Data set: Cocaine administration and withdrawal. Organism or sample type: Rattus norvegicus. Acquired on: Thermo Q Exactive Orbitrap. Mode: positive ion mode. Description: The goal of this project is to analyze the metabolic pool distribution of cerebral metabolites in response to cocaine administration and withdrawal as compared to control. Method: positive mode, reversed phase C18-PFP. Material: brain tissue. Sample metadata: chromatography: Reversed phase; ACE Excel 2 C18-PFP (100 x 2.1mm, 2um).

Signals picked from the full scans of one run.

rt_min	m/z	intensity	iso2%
2.63	333.1	5.1e4	-
2.63	578.0	4.1e4	-
2.63	583.5	3.5e4	-
2.63	894.8	2.2e4	-
2.64	311.3	6.8e4	-
2.64	413.3	4.8e4	-
2.64	514.6	3.6e4	-
2.64	911.0	3.5e4	-
2.64	442.8	3.3e4	-
2.64	627.2	2.9e4	-
2.64	243.3	2.5e4	-
2.64	476.7	2.4e4	-
2.65	194.2	4.6e4	-
2.65	628.7	3.0e4	-
2.65	930.1	2.3e4	-
2.65	327.3	5.6e4	-
2.65	580.1	4.4e4	-
2.65	349.2	4.0e4	-
2.65	875.3	3.8e4	-
2.65	725.0	2.8e4	-
2.65	179.4	2.6e4	-
2.66	596.0	1.0e5	-
2.66	205.0	4.8e4	-
2.66	173.1	3.8e4	-
2.66	794.5	3.8e4	-
2.66	274.2	2.3e4	-
2.67	671.1	9.8e4	-
2.67	627.8	8.5e4	-
2.67	209.1	5.3e4	-
2.67	595.4	4.6e4	-
2.67	518.3	3.8e4	-
2.67	793.9	2.9e4	-
2.67	650.3	2.3e4	-
2.68	375.1	1.0e5	-
2.68	503.5	7.4e4	-
2.68	502.4	5.6e4	-
2.68	373.1	2.6e4	-
2.68	530.2	4.8e4	-
2.68	224.1	4.2e4	-
2.68	565.6	2.8e4	-
